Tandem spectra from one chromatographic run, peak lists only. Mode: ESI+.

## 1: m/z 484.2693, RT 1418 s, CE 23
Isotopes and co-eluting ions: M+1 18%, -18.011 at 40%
484.2747 (999), 202.0894 (494), 88.9783 (270), 228.9638 (239), 153.8641 (232), 465.7280 (216), 303.8973 (211)

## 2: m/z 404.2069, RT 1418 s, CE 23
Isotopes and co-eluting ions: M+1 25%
358.6653 (999), 195.9723 (988), 80.0562 (926), 211.1354 (910), 312.0571 (897), 70.0476 (779), 240.9370 (770)

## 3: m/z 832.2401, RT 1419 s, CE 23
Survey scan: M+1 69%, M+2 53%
355.0701 (999), 299.0618 (252), 415.0365 (150), 221.0852 (144), 239.0953 (132), 429.0868 (127), 281.0510 (113), 228.9622 (112)

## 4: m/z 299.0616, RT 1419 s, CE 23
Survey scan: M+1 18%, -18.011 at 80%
132.8732 (999), 220.0381 (863), 75.0336 (831), 70.0483 (788)

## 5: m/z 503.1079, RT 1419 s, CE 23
299.0618 (999), 415.0364 (931), 281.0503 (365), 88.9782 (318), 503.1090 (316), 400.1823 (278), 312.8403 (266)

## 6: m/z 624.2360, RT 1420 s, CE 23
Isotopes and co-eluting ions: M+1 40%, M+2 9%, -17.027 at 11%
202.0894 (999), 348.6826 (571), 387.9114 (559), 466.6661 (534), 264.2554 (449), 122.8850 (428)

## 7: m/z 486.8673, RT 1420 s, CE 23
202.0780 (999), 307.2564 (284), 291.2446 (245), 455.3745 (236), 129.1071 (229), 148.8139 (228), 132.1582 (227), 102.8950 (226), 209.8827 (223), 145.1650 (216)

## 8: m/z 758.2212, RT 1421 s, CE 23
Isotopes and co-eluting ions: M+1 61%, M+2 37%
299.0616 (999), 429.0886 (591), 503.1067 (545), 415.0361 (431), 355.0703 (402), 281.0514 (402), 359.0283 (339), 202.0782 (260), 239.0949 (145), 228.9645 (123), 221.0839 (114), 341.0184 (97), 80.9479 (92), 758.2189 (87), 149.0450 (83), 295.1027 (83), 167.0556 (78), 168.9791 (65)

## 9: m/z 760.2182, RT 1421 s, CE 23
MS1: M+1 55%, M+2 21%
202.0783 (999), 299.0618 (961), 301.0593 (409), 505.1081 (394), 417.0346 (300), 415.0366 (280), 431.0868 (276), 281.0516 (248), 282.0523 (232), 357.0664 (212), 283.0480 (208), 429.0881 (200), 355.0702 (173), 221.0844 (168), 503.1078 (157), 616.2640 (155), 192.9142 (148), 300.0636 (143)

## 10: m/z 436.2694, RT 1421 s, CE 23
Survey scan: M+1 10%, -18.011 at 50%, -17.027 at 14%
202.0780 (999), 243.8342 (208), 346.0526 (205), 88.9782 (196), 228.8568 (184), 301.7716 (183), 396.2665 (178), 133.9380 (165), 200.0769 (163), 67.9399 (160)

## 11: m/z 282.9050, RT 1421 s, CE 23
228.9701 (999), 202.0780 (978), 66.9869 (227), 73.0310 (222), 109.0502 (210), 97.8968 (201), 53.0531 (201), 194.0476 (201), 92.0284 (199), 229.9808 (199), 134.8785 (177), 162.8425 (168)

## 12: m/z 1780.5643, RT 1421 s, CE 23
202.0776 (999), 444.1519 (263), 619.9317 (258), 724.1468 (245), 610.9725 (231), 168.3270 (223), 1023.1811 (222), 209.3733 (216), 882.9489 (209), 151.9536 (203), 240.0728 (200)

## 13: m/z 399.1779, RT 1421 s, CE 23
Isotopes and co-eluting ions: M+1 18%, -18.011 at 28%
399.1777 (999), 202.0782 (115), 335.7003 (26), 338.7922 (22), 350.0810 (21)

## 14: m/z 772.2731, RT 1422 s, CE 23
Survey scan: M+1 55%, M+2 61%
202.0776 (999), 203.0832 (253), 332.8389 (223), 163.9312 (195), 609.2083 (185), 104.1120 (182), 143.9605 (175)

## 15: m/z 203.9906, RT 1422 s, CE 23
202.0771 (999), 203.9906 (952), 131.0742 (182), 48.9818 (178), 72.9968 (177), 46.9169 (163), 69.9124 (158), 135.9712 (149), 103.1092 (145), 138.1218 (143)

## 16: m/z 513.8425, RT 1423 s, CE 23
202.0773 (999), 314.9769 (227), 460.8742 (198), 76.9600 (182)

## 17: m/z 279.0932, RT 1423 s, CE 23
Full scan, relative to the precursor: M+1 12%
279.0932 (999), 124.8548 (55), 229.4748 (49), 74.1269 (46), 86.3405 (44), 93.6592 (43), 55.5443 (40), 61.2331 (40), 103.4968 (38), 73.0663 (37), 123.3486 (36), 71.6267 (35)

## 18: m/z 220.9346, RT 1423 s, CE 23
90.9766 (999), 147.9199 (205), 107.0243 (150)

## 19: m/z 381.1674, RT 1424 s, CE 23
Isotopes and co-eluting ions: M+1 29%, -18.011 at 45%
381.1670 (999), 228.9626 (83), 203.0708 (75), 379.3516 (60)

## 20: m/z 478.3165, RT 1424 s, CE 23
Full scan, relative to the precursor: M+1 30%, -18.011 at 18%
88.8697 (999), 88.9781 (981), 123.9007 (850), 360.1982 (846), 67.9402 (817), 51.9828 (793)

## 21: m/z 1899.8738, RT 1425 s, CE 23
228.9689 (999), 1740.2699 (781), 186.6226 (699), 783.9131 (679), 234.9305 (665), 620.0413 (632), 295.3873 (619), 284.7047 (589)

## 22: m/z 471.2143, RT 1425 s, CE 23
471.2140 (999), 228.9640 (424), 119.9387 (215), 367.9042 (207), 332.8088 (199), 371.0274 (198), 293.0271 (192), 320.3625 (192), 267.1705 (186), 314.7948 (171)

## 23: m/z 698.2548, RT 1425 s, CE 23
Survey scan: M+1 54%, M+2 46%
592.6393 (999), 97.9573 (979), 625.3561 (959), 102.9397 (919), 104.8946 (843), 189.1175 (816)

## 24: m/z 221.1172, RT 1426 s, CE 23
221.1171 (999), 90.9767 (336), 210.1376 (51), 81.9272 (47), 92.0384 (47), 99.9071 (42)

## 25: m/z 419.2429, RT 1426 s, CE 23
119.0877 (999), 109.1452 (739), 129.8663 (729), 399.0745 (718), 202.1612 (698), 50.0622 (668), 363.2072 (667), 54.0567 (656)

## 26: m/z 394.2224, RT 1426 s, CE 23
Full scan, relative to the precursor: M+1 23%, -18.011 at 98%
228.9701 (999), 88.9781 (759), 255.7561 (714), 96.8661 (703), 96.9932 (679), 147.0493 (673), 104.8507 (637)

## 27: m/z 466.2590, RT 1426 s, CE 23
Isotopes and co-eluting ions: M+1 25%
104.0641 (999), 152.9335 (977), 123.1499 (974), 364.1990 (954), 341.8687 (911), 333.2128 (903), 187.7739 (901), 425.4923 (874), 52.9181 (790)

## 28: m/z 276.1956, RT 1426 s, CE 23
228.9706 (999), 104.8665 (847), 193.8527 (833), 56.4821 (736), 156.3830 (712), 107.2380 (704)

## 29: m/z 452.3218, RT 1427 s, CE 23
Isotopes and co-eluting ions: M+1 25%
228.9624 (999), 371.7095 (204), 348.3339 (202), 92.9953 (192), 239.2395 (191), 400.6967 (180), 74.0935 (170)

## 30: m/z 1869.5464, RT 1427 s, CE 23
228.9642 (999), 479.0048 (884), 169.9958 (880), 1706.2771 (879), 848.3432 (806)

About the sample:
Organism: Homo sapiens
MS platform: Thermo Orbitrap Exploris 240
Treatment: HCMV infection (TB40/E-GFP)
Time: 24 hours post infection
Material: cultured fibroblast cells
Strain: HFF-hTERT fibroblasts
Project: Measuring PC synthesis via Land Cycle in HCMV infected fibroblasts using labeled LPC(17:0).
